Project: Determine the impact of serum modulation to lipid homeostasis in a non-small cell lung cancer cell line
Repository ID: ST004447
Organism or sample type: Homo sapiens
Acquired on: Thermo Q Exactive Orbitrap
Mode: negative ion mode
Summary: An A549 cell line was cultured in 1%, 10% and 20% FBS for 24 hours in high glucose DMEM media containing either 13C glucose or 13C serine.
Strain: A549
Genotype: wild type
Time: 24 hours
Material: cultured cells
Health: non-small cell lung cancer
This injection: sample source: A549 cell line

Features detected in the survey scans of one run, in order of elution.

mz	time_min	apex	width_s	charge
821.136	2.11	1.8e5	20	-
925.183	2.11	1.6e5	18	1
541.100	2.11	1.2e5	21	-
1117.224	2.11	8.9e4	20	1
847.190	2.11	7.3e4	18	-
783.176	2.11	6.6e4	19	-
630.116	2.11	4.9e4	21	-
990.200	2.11	4.4e4	20	-
949.164	2.12	1.1e5	15	-
501.068	2.12	9.9e4	24	-
833.174	2.12	5.8e4	20	-
248.072	2.12	5.4e4	21	-
1077.190	2.12	4.9e4	18	-
1141.204	2.12	4.5e4	21	-
861.169	2.13	1.8e5	17	1
797.155	2.13	1.8e5	20	-
1181.237	2.13	7.7e4	18	1
735.138	2.13	7.2e4	18	-
607.110	2.13	6.5e4	16	-
897.188	2.13	5.9e4	20	-
655.148	2.13	5.2e4	20	-
629.113	2.14	2.6e5	20	-
225.066	2.14	1.4e5	21	-
989.197	2.14	1.2e5	20	-
886.173	2.14	7.3e4	21	-
911.202	2.14	6.9e4	18	1
669.127	2.15	2.1e5	18	-
215.033	2.15	8.6e4	22	-
641.131	2.15	5.4e4	16	-
692.133	2.16	2.1e5	21	-
605.113	2.16	1.9e5	20	-
565.099	2.16	1.4e5	20	1
242.080	2.16	1.3e5	22	-
564.106	2.16	8.2e4	19	-
694.130	2.16	7.3e4	19	-
799.152	2.16	6.2e4	18	-
299.114	2.16	5.8e4	22	-
499.089	2.17	1.2e5	18	-
245.103	2.17	7.8e4	19	-
203.083	2.17	5.6e4	23	-
248.961	2.17	5.3e4	26	-
379.117	2.17	4.4e4	17	-
305.111	2.18	7.1e4	24	-
258.075	2.18	5.5e4	19	-
266.102	2.18	4.5e4	17	-
387.167	2.18	4.5e4	25	-
245.090	2.19	1.0e5	22	-
220.050	2.19	8.4e4	19	-
302.101	2.19	8.2e4	24	-
215.093	2.19	7.5e4	21	-
351.122	2.19	6.8e4	17	-
393.169	2.19	6.1e4	18	-
331.140	2.19	5.1e4	24	-
477.087	2.19	4.9e4	19	-
273.098	2.19	4.8e4	20	-
329.161	2.20	1.2e5	25	-
323.091	2.20	1.1e5	16	-
257.140	2.20	8.3e4	23	-
359.172	2.20	7.5e4	25	-
289.130	2.20	6.3e4	25	-
313.130	2.20	5.8e4	23	-
375.167	2.20	5.1e4	24	-
339.145	2.20	5.0e4	23	-
255.088	2.20	4.9e4	19	-
231.087	2.20	4.9e4	19	-
293.080	2.20	4.7e4	18	-
239.093	2.20	4.4e4	20	-
317.124	2.21	9.4e4	23	-
341.161	2.21	5.3e4	24	-
283.119	2.21	5.0e4	23	-
249.988	2.22	9.4e4	24	-
213.050	2.22	7.5e4	22	-
393.133	2.22	5.2e4	17	-
389.182	2.22	4.6e4	25	-
369.156	2.22	4.4e4	23	-
231.082	2.24	2.6e5	26	-
365.138	2.24	1.2e5	18	-
273.135	2.24	1.1e5	23	-
287.114	2.24	1.1e5	21	-
307.096	2.24	9.9e4	17	-
301.130	2.24	7.8e4	21	-
403.198	2.24	7.5e4	25	-
409.164	2.24	6.9e4	21	-
257.103	2.24	6.9e4	23	-
357.156	2.24	6.8e4	21	-
363.122	2.24	6.0e4	17	-
381.133	2.24	5.9e4	18	-
315.182	2.24	5.4e4	27	-
421.164	2.24	5.2e4	19	-
467.206	2.24	5.1e4	19	-
349.143	2.24	5.1e4	17	-
317.161	2.24	5.0e4	26	-
229.108	2.24	4.6e4	19	-
417.214	2.24	4.6e4	27	-
337.106	2.24	4.4e4	18	-
233.098	2.24	4.4e4	28	-
387.203	2.25	8.1e4	24	-
315.145	2.25	6.5e4	24	-
331.177	2.25	6.4e4	23	-
423.180	2.25	6.2e4	19	-
407.148	2.25	5.2e4	14	-
285.135	2.25	4.4e4	21	-
299.150	2.26	6.1e4	22	-
259.119	2.26	5.8e4	24	-
327.145	2.26	5.7e4	23	-
385.187	2.26	5.5e4	22	-
248.054	2.26	5.0e4	18	-
207.837	2.27	1.2e5	2	-
345.156	2.27	8.5e4	25	-
313.166	2.27	6.4e4	28	-
318.980	2.27	6.0e4	25	-
373.151	2.27	4.7e4	25	-
343.140	2.28	8.8e4	22	-
243.124	2.28	5.3e4	25	-
280.134	2.29	9.3e4	15	-
271.119	2.29	8.3e4	21	-
343.177	2.29	5.6e4	25	-
246.978	2.30	8.0e4	24	-
241.108	2.30	4.8e4	22	-
445.245	2.30	4.4e4	26	-
451.211	2.30	4.4e4	22	-
357.192	2.31	5.3e4	28	-
371.172	2.31	5.1e4	23	-
431.229	2.31	4.6e4	24	-
275.108	2.33	1.6e5	16	-
373.187	2.33	6.0e4	26	-
401.182	2.33	6.0e4	22	-
368.977	2.34	8.4e4	25	-
418.975	2.36	1.4e5	32	-
659.398	2.36	5.8e4	29	1
419.193	2.36	4.9e4	24	-
462.965	2.42	6.6e4	35	-
299.187	2.42	5.5e4	31	-
236.106	2.68	1.1e5	37	-
221.155	2.69	8.7e4	36	1
220.147	2.79	4.9e4	37	-
265.148	3.15	1.4e5	46	-
388.156	3.16	1.3e5	48	-
235.926	3.85	8.2e4	201	-
215.868	3.85	8.2e4	224	-
217.866	3.85	6.1e4	157	-
255.822	4.04	8.9e4	306	-
422.328	4.10	4.6e4	54	1
257.819	4.17	9.2e4	309	-
207.837	4.17	8.6e4	302	-
205.840	4.17	7.9e4	261	-
231.932	4.17	4.6e4	9	-
219.845	4.18	1.5e5	311	-
293.179	4.42	1.1e5	43	-
474.289	4.46	1.5e5	46	-
501.282	4.46	4.9e4	44	1
503.289	4.49	1.2e5	44	-
500.279	4.50	1.8e5	45	-
221.842	4.57	1.1e5	298	-
910.098	4.57	8.4e4	425	-
846.085	4.64	5.3e4	367	-
531.347	4.74	1.3e5	46	-
974.112	4.76	9.8e4	578	-
532.287	4.82	6.5e4	46	-
531.284	4.85	1.3e5	48	-
1038.125	4.85	1.0e5	572	1
528.274	4.86	2.4e5	48	1
304.914	4.86	5.2e4	402	-
1102.140	4.93	9.0e4	581	-
443.294	5.00	1.4e5	43	-
480.310	5.97	9.4e4	47	-
478.294	6.27	6.8e4	60	-
567.351	6.47	4.9e4	57	-
566.348	6.54	1.7e5	58	-
473.283	6.82	8.8e4	49	-
321.211	6.85	4.5e4	48	-
506.289	6.99	7.6e4	45	1
328.232	7.62	8.8e4	43	-
560.382	7.62	7.6e4	45	-
559.379	7.66	2.8e5	45	-
436.283	7.69	5.9e4	40	-
499.357	7.72	4.6e4	43	-
1013.199	7.84	5.5e4	161	-
1167.155	7.88	4.6e4	522	-
472.329	7.99	8.4e4	40	1
1077.216	8.00	4.9e4	70	-
1038.217	8.22	2.8e5	534	-
1166.153	8.25	8.9e4	544	-
1142.230	8.47	5.8e4	130	-
1102.231	8.51	2.4e5	525	-
242.943	8.60	4.5e4	601	-
975.207	8.70	9.3e4	470	-
1103.236	8.94	9.8e4	381	-
1077.219	9.02	4.7e4	13	-
847.180	9.06	8.6e4	437	-
911.193	9.56	9.7e4	451	-
381.338	9.58	6.3e4	35	-
508.341	9.59	1.5e5	36	1
570.369	9.62	5.3e4	34	-
1039.221	9.68	9.5e4	424	-
783.165	9.68	7.6e4	488	-
1045.719	9.92	6.2e4	181	-
480.310	9.97	8.4e4	31	-
1077.224	10.02	9.5e4	149	2
1045.218	10.10	8.4e4	227	-
1141.240	10.33	1.5e5	168	1
1109.232	10.33	1.4e5	211	-
1141.740	10.55	1.2e5	194	-
530.352	10.62	2.4e5	28	1
1173.245	10.65	1.6e5	189	-
654.135	10.69	2.0e5	802	-
1109.734	10.69	9.8e4	191	-
1142.236	10.72	4.6e4	37	-
1173.747	10.76	1.2e5	196	-
1110.231	10.76	4.4e4	12	-
1174.246	11.17	6.0e4	203	-
1142.233	11.37	4.6e4	69	-
588.414	11.40	6.5e4	27	-
464.315	11.41	7.9e4	23	-
587.411	11.43	2.1e5	27	-
356.263	11.57	6.4e4	27	1
500.360	11.80	8.0e4	22	-
829.153	12.05	4.6e4	4	-
400.156	12.31	5.4e4	23	-
355.158	12.35	1.5e5	21	-
255.233	12.36	4.6e4	20	-
484.306	12.37	4.8e4	14	-
312.172	12.49	8.1e4	772	-
340.203	12.53	5.2e4	494	-
534.303	12.65	7.2e4	13	-
423.385	12.70	1.5e5	17	1
957.186	12.77	4.4e4	4	-
584.301	12.94	7.5e4	12	-
453.395	13.05	6.7e4	14	-
493.427	13.23	4.4e4	15	-
533.292	13.24	5.0e4	12	1
437.400	13.31	4.6e4	14	-
829.154	13.49	6.5e4	26	-
1077.223	13.49	5.3e4	26	-
829.153	13.75	5.7e4	10	-
957.185	13.79	6.3e4	71	-
458.422	13.87	1.0e5	12	1
893.169	13.88	5.5e4	16	-
1077.223	13.89	4.5e4	16	-
492.347	14.15	1.9e5	11	-
669.461	14.16	5.0e4	40	-
235.926	14.34	9.3e4	2	-
829.154	14.38	6.8e4	34	-
793.541	14.38	5.1e4	10	1
1149.223	14.43	5.7e4	123	-
726.269	14.48	4.9e4	15	-
829.153	14.59	7.5e4	7	-
465.432	14.62	2.4e5	9	1
957.185	14.62	6.2e4	26	-
1036.212	14.65	4.9e4	175	-
970.030	14.70	4.4e4	13	-
802.088	14.73	4.6e4	239	-
969.027	14.75	1.8e5	14	-
1085.212	14.75	6.6e4	157	-
1021.198	14.78	7.5e4	176	-
383.190	14.80	2.4e5	15	-
803.203	14.80	1.4e5	22	1
283.264	14.80	1.4e5	28	-
409.311	14.80	1.2e5	9	-
428.187	14.81	6.2e4	13	-
402.164	14.82	4.4e4	19	-
820.294	14.83	1.5e5	8	1
934.274	14.83	6.1e4	7	1
495.442	14.85	1.0e5	9	-
932.258	14.86	5.5e4	11	-
794.172	14.90	4.9e4	39	-
535.474	14.92	5.3e4	10	-
772.519	14.93	9.9e4	10	1
1021.199	14.95	7.1e4	10	-
1149.224	14.98	4.8e4	10	-
1077.222	15.02	7.1e4	19	-
933.498	15.06	2.4e5	9	1
936.508	15.06	5.3e4	8	1
939.519	15.07	1.5e5	8	1
923.469	15.07	1.3e5	9	1
1001.488	15.07	1.0e5	7	1
929.490	15.07	8.0e4	9	1
623.097	15.07	6.0e4	269	-
1007.508	15.07	5.4e4	8	1
479.447	15.08	7.3e4	8	-
717.523	15.09	6.4e4	11	-
444.106	15.11	1.0e5	7	-
446.103	15.11	1.0e5	7	-
815.169	15.11	5.0e4	37	-
1001.240	15.11	4.9e4	38	-
777.173	15.11	4.9e4	22	-
747.163	15.11	4.9e4	33	-
785.108	15.11	4.7e4	142	-
761.178	15.11	4.4e4	56	-
791.493	15.15	9.5e4	16	-
797.513	15.15	6.1e4	15	-
459.327	15.22	5.6e4	130	-
509.458	15.30	5.2e4	8	-
841.510	15.31	2.0e5	10	1
847.530	15.31	1.1e5	7	1
654.305	15.35	5.9e4	6	-
870.536	15.41	1.2e5	6	-
1138.185	15.42	6.8e4	250	-
971.125	15.43	4.6e4	219	-
823.529	15.47	6.8e4	12	1
817.509	15.48	1.1e5	14	1
1133.218	15.48	4.6e4	163	-
248.960	15.49	5.5e4	349	-
907.111	15.49	5.1e4	220	-
1058.143	15.56	7.7e4	278	-
730.124	15.56	6.7e4	239	-
945.145	15.62	1.9e5	267	-
817.141	15.62	8.9e4	291	-
1073.198	15.64	1.3e5	320	-
907.183	15.64	9.2e4	278	-
957.186	15.64	6.8e4	5	-
654.305	15.65	4.4e4	5	-
753.104	15.66	1.6e5	268	-
946.148	15.66	8.1e4	247	-
1100.226	15.67	4.6e4	246	-
800.307	15.70	2.1e5	13	1
316.948	15.70	5.1e4	277	-
877.223	15.72	1.8e5	12	-
867.194	15.72	5.4e4	10	1
991.201	15.72	4.5e4	19	1
879.221	15.73	9.7e4	12	1
820.294	15.74	4.7e4	5	-
920.289	15.74	4.6e4	7	-
1163.238	15.75	7.8e4	270	-
878.224	15.77	1.2e5	15	-
769.320	15.77	5.6e4	13	-
873.546	15.78	2.6e5	7	1
870.536	15.78	1.2e5	8	1
763.566	15.78	4.5e4	13	-
857.150	15.80	2.8e5	308	-
793.136	15.80	2.5e5	298	-
584.301	15.80	2.4e5	7	1
865.100	15.80	1.7e5	282	-
312.291	15.80	1.2e5	7	-
665.108	15.80	1.0e5	272	-
843.526	15.80	7.9e4	15	1
818.119	15.80	7.2e4	231	-
1035.139	15.80	4.4e4	214	-
881.131	15.81	1.9e5	273	1
1069.203	15.81	5.2e4	246	-
1069.174	15.82	4.4e4	212	-
985.177	15.85	2.7e5	311	-
994.130	15.85	8.3e4	268	-
849.546	15.85	4.4e4	16	1
1035.211	15.86	9.2e4	303	-
1113.205	15.87	2.3e5	310	-
1177.218	15.87	2.0e5	309	-
768.317	15.87	1.8e5	13	-
729.122	15.87	1.8e5	289	-
1057.140	15.87	1.8e5	300	-
1185.167	15.87	1.4e5	312	-
1050.193	15.87	1.3e5	291	-
930.115	15.87	8.0e4	254	-
1005.186	15.87	5.5e4	131	-
858.152	15.88	1.1e5	291	-
1021.199	15.88	8.1e4	76	-
843.170	15.88	7.8e4	270	-
1074.174	15.88	7.5e4	244	-
1085.213	15.88	6.6e4	65	1
625.076	15.88	4.7e4	192	-
945.170	15.89	1.2e5	327	-
295.050	15.89	5.1e4	169	-
993.127	15.90	1.8e5	305	-
1122.157	15.90	7.7e4	278	-
1010.161	15.90	7.4e4	260	-
866.102	15.90	6.1e4	262	-
877.159	15.90	5.6e4	207	-
1005.161	15.90	4.5e4	187	-
1073.172	15.91	1.5e5	270	-
957.186	15.92	6.9e4	8	-
1164.240	15.92	4.8e4	225	-
779.157	15.94	6.7e4	254	-
727.528	15.96	5.4e4	9	1
761.551	15.98	9.5e4	8	1
312.291	16.03	1.8e5	7	1
800.307	16.03	1.7e5	7	1
1049.190	16.04	2.6e5	299	-
817.117	16.04	1.8e5	275	-
881.155	16.04	1.2e5	310	1
794.138	16.04	9.2e4	281	-
1121.155	16.05	1.6e5	294	-
1137.185	16.05	1.3e5	254	-
1114.207	16.05	1.2e5	296	-
1009.184	16.05	1.2e5	343	-
737.072	16.05	7.6e4	265	-
941.173	16.05	5.7e4	259	-
1149.224	16.05	5.6e4	64	-
753.128	16.05	5.4e4	245	-
768.317	16.06	1.9e5	6	1
1186.170	16.06	7.2e4	306	-
801.085	16.07	1.3e5	274	-
986.180	16.07	1.2e5	298	-
548.319	16.07	5.7e4	5	-
507.479	16.08	2.8e5	8	1
875.562	16.08	8.7e4	8	1
869.542	16.09	1.6e5	8	1
872.552	16.09	6.0e4	12	1
752.127	16.10	2.3e5	293	-
796.518	16.10	4.8e4	7	1
689.090	16.11	1.1e5	257	-
